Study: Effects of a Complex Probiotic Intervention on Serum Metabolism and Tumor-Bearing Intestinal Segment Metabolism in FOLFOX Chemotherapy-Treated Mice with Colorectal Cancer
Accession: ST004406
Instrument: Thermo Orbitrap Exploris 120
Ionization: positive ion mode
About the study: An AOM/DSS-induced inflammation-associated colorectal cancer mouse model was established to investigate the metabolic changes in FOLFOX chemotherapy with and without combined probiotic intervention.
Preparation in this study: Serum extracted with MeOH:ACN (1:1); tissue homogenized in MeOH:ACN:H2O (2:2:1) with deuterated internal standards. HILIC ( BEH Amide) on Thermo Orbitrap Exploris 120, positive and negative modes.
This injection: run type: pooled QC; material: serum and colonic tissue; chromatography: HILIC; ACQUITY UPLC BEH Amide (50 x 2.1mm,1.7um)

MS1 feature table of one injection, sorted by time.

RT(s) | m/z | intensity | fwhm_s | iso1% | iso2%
206 | 561.828 | 2.7e5 | 3 | - | -
206 | 667.794 | 2.4e5 | 2 | - | -
206 | 603.820 | 2.1e5 | 3 | - | -
206 | 771.783 | 1.9e5 | 3 | - | -
206 | 335.927 | 1.8e5 | 5 | - | -
206 | 674.805 | 1.5e5 | 3 | - | -
206 | 462.878 | 1.9e6 | 5 | - | -
206 | 265.112 | 1.2e6 | 11 | - | -
206 | 614.811 | 1.1e6 | 5 | 10 | -
206 | 530.829 | 1.0e6 | 5 | - | -
206 | 318.900 | 9.8e5 | 5 | - | -
206 | 402.883 | 9.6e5 | 5 | - | -
206 | 698.795 | 9.0e5 | 5 | - | -
206 | 120.102 | 6.6e5 | 15 | - | -
206 | 720.775 | 5.0e5 | 4 | - | -
206 | 590.850 | 4.9e5 | 4 | - | -
206 | 144.927 | 4.6e5 | 9 | - | -
206 | 126.103 | 4.3e5 | 10 | - | -
206 | 696.817 | 3.5e5 | 4 | - | -
206 | 844.775 | 3.4e5 | 4 | - | -
206 | 826.740 | 3.1e5 | 4 | - | -
206 | 950.741 | 2.7e5 | 4 | - | -
206 | 674.836 | 2.7e5 | 4 | - | -
206 | 707.811 | 2.6e5 | 4 | - | -
206 | 910.722 | 2.6e5 | 4 | - | -
206 | 791.794 | 2.5e5 | 3 | - | -
206 | 568.868 | 2.4e5 | 3 | - | -
206 | 729.793 | 2.1e5 | 4 | - | -
206 | 897.758 | 1.7e5 | 3 | - | -
206 | 1056.703 | 1.3e5 | 3 | - | -
206 | 295.934 | 1.3e5 | 3 | - | -
206 | 261.131 | 1.2e5 | 6 | - | -
207 | 424.864 | 1.6e6 | 5 | - | -
207 | 486.839 | 1.5e6 | 5 | - | -
207 | 552.811 | 1.3e6 | 6 | - | -
207 | 676.811 | 1.2e6 | 5 | - | -
207 | 570.847 | 1.2e6 | 5 | - | -
207 | 592.829 | 1.1e6 | 4 | 11 | -
207 | 508.847 | 1.1e6 | 5 | 11 | -
207 | 176.128 | 1.1e6 | 3 | 9 | -
207 | 654.830 | 1.0e6 | 5 | 13 | -
207 | 486.865 | 9.2e5 | 4 | - | -
207 | 782.775 | 8.0e5 | 5 | 17 | -
207 | 163.110 | 7.7e5 | 4 | - | -
207 | 568.842 | 7.5e5 | 5 | - | -
207 | 906.772 | 7.1e5 | 5 | 23 | -
207 | 636.793 | 7.1e5 | 5 | - | -
207 | 738.812 | 7.1e5 | 4 | - | -
207 | 822.793 | 6.3e5 | 3 | 27 | -
207 | 102.091 | 6.0e5 | 5 | - | -
207 | 262.982 | 5.8e5 | 9 | - | -
207 | 658.775 | 5.8e5 | 4 | - | -
207 | 716.829 | 5.6e5 | 3 | 17 | -
207 | 632.848 | 5.2e5 | 5 | - | -
207 | 884.788 | 5.0e5 | 5 | 29 | -
207 | 990.759 | 4.9e5 | 3 | 26 | -
207 | 760.793 | 4.6e5 | 4 | - | -
207 | 928.755 | 4.6e5 | 5 | - | -
207 | 804.758 | 4.5e5 | 4 | - | -
207 | 125.021 | 4.5e5 | 3 | - | -
207 | 592.803 | 4.3e5 | 4 | - | -
207 | 1052.760 | 3.9e5 | 4 | - | -
207 | 358.893 | 3.8e5 | 5 | - | -
207 | 968.777 | 3.7e5 | 4 | 34 | -
207 | 800.812 | 3.6e5 | 3 | - | -
207 | 1012.741 | 3.6e5 | 4 | 27 | -
207 | 464.882 | 3.3e5 | 5 | - | -
207 | 780.801 | 3.2e5 | 4 | - | -
207 | 548.865 | 3.2e5 | 4 | - | -
207 | 864.787 | 2.9e5 | 4 | - | -
207 | 853.795 | 2.8e5 | 3 | - | -
207 | 917.768 | 2.7e5 | 3 | - | -
207 | 252.928 | 2.6e5 | 5 | - | -
207 | 875.776 | 2.5e5 | 3 | - | -
207 | 1158.724 | 2.5e5 | 4 | - | -
207 | 833.786 | 2.4e5 | 4 | - | -
207 | 959.758 | 2.4e5 | 3 | - | -
207 | 764.739 | 2.3e5 | 4 | - | -
207 | 749.801 | 2.3e5 | 4 | - | -
207 | 895.787 | 2.3e5 | 3 | - | -
207 | 1034.723 | 2.2e5 | 3 | - | -
207 | 1096.723 | 2.2e5 | 3 | - | -
207 | 296.918 | 2.1e5 | 4 | - | -
207 | 939.749 | 1.9e5 | 3 | - | -
207 | 526.883 | 1.9e5 | 4 | - | -
207 | 866.760 | 1.8e5 | 3 | - | -
207 | 531.824 | 1.8e5 | 4 | - | -
207 | 1043.740 | 1.7e5 | 3 | - | -
207 | 970.747 | 1.7e5 | 3 | - | -
207 | 302.974 | 1.6e5 | 6 | - | -
207 | 736.833 | 1.6e5 | 3 | - | -
207 | 1134.763 | 1.5e5 | 3 | - | -
207 | 981.740 | 1.3e5 | 3 | - | -
207 | 1021.759 | 1.3e5 | 3 | - | -
207 | 1116.732 | 1.3e5 | 3 | - | -
207 | 685.830 | 1.3e5 | 3 | - | -
207 | 823.293 | 1.2e5 | 3 | 144 | -
207 | 834.285 | 1.1e5 | 3 | - | -
207 | 1138.718 | 1.0e5 | 3 | - | -
207 | 918.267 | 1.0e5 | 3 | - | -
207 | 854.294 | 9.2e4 | 3 | - | -
208 | 103.039 | 7.7e5 | 3 | - | -
208 | 118.061 | 5.1e5 | 6 | - | -
208 | 319.895 | 4.8e5 | 8 | - | -
208 | 359.888 | 4.1e5 | 6 | - | -
208 | 1074.742 | 4.0e5 | 3 | 37 | -
208 | 1136.743 | 2.8e5 | 3 | - | -
208 | 85.028 | 1.9e5 | 3 | - | -
208 | 1001.750 | 1.8e5 | 3 | - | -
208 | 250.892 | 1.8e5 | 9 | - | -
208 | 811.802 | 1.8e5 | 3 | - | -
208 | 1032.749 | 1.6e5 | 3 | - | -
208 | 160.133 | 1.5e5 | 3 | - | -
208 | 1085.732 | 1.1e5 | 3 | - | -
208 | 991.260 | 1.1e5 | 3 | 114 | -
208 | 507.863 | 1.1e5 | 5 | - | -
208 | 332.895 | 9.5e4 | 6 | - | -
208 | 907.275 | 8.3e4 | 3 | - | -
208 | 203.139 | 3.6e5 | 3 | - | -
208 | 425.859 | 2.9e5 | 6 | - | -
208 | 465.852 | 2.1e5 | 5 | - | -
208 | 290.884 | 1.7e5 | 11 | - | -
208 | 356.856 | 1.7e5 | 8 | - | -
208 | 396.849 | 9.5e4 | 6 | - | -
208 | 571.817 | 7.2e4 | 3 | - | -
209 | 342.191 | 1.8e5 | 6 | - | -
209 | 614.484 | 7.5e4 | 15 | - | -
210 | 198.124 | 1.5e5 | 17 | - | -
210 | 246.134 | 1.2e5 | 77 | - | -
210 | 204.134 | 7.9e4 | 13 | - | -
211 | 116.082 | 3.5e6 | 6 | 4 | -
211 | 330.191 | 2.0e6 | 3 | 17 | -
211 | 99.055 | 1.4e6 | 8 | 5 | -
211 | 288.075 | 1.3e6 | 2 | - | -
211 | 310.057 | 8.8e5 | 3 | - | -
211 | 76.076 | 7.7e5 | 16 | - | -
211 | 332.039 | 6.2e5 | 3 | - | -
211 | 344.207 | 4.3e5 | 4 | - | -
211 | 270.064 | 3.6e5 | 3 | - | -
211 | 204.123 | 3.2e5 | 19 | - | -
211 | 123.055 | 3.1e5 | 8 | - | -
211 | 180.978 | 2.0e5 | 15 | - | -
211 | 125.082 | 1.5e5 | 15 | - | -
211 | 153.063 | 1.1e5 | 8 | - | -
211 | 190.098 | 1.0e5 | 37 | - | -
211 | 132.083 | 8.9e4 | 5 | - | -
211 | 170.033 | 8.5e4 | 5 | - | -
211 | 188.128 | 8.1e4 | 15 | - | -
211 | 132.072 | 8.0e4 | 5 | - | -
211 | 130.097 | 9.3e5 | 16 | - | -
211 | 104.107 | 7.1e5 | 19 | - | -
211 | 255.098 | 4.5e5 | 8 | - | -
211 | 173.071 | 1.3e5 | 41 | - | -
211 | 84.081 | 1.2e5 | 15 | - | -
211 | 203.053 | 1.1e5 | 8 | - | -
211 | 173.128 | 1.1e5 | 4 | - | -
211 | 126.022 | 1.0e5 | 3 | - | -
211 | 273.181 | 7.8e4 | 3 | - | -
212 | 129.066 | 3.2e6 | 4 | 5 | -
212 | 175.108 | 5.3e5 | 9 | - | -
212 | 365.106 | 5.1e5 | 3 | - | -
212 | 197.090 | 2.2e5 | 10 | - | -
212 | 261.145 | 1.7e5 | 6 | - | -
212 | 199.119 | 1.2e5 | 5 | - | -
212 | 259.093 | 9.8e4 | 6 | - | -
213 | 83.060 | 1.1e6 | 16 | 5 | -
213 | 332.207 | 5.7e5 | 3 | - | -
213 | 71.060 | 1.8e5 | 8 | - | -
213 | 143.082 | 1.7e5 | 11 | - | -
213 | 75.055 | 1.5e5 | 10 | - | -
213 | 81.045 | 1.1e5 | 14 | - | -
213 | 386.218 | 8.9e4 | 5 | - | -
213 | 340.176 | 8.3e4 | 4 | - | -
213 | 124.087 | 7.8e4 | 10 | - | -
213 | 109.076 | 6.9e4 | 15 | - | -
214 | 367.144 | 6.3e5 | 3 | - | -
214 | 156.102 | 3.9e5 | 3 | - | -
214 | 70.065 | 3.8e5 | 16 | - | -
214 | 143.118 | 3.0e5 | 6 | - | -
214 | 278.077 | 3.0e5 | 10 | - | -
214 | 72.081 | 2.8e5 | 16 | - | -
214 | 132.066 | 2.7e5 | 14 | - | -
214 | 362.218 | 2.5e5 | 2 | - | -
214 | 145.109 | 2.3e5 | 12 | - | -
214 | 143.093 | 2.1e5 | 12 | - | -
214 | 127.098 | 1.6e5 | 13 | - | -
214 | 128.082 | 1.6e5 | 13 | - | -
214 | 246.080 | 1.4e5 | 2 | - | -
214 | 131.081 | 9.3e4 | 13 | - | -
214 | 290.269 | 7.7e4 | 16 | - | -
214 | 108.056 | 7.5e4 | 14 | - | -
214 | 256.094 | 9.3e5 | 9 | 11 | -
214 | 281.150 | 6.7e5 | 3 | - | -
214 | 190.144 | 5.0e5 | 4 | - | -
214 | 406.132 | 2.7e5 | 3 | - | -
214 | 181.029 | 2.0e5 | 81 | - | -
214 | 250.178 | 2.0e5 | 15 | - | -
214 | 197.103 | 1.7e5 | 4 | - | -
214 | 85.076 | 1.5e5 | 15 | - | -
214 | 173.103 | 1.5e5 | 14 | - | -
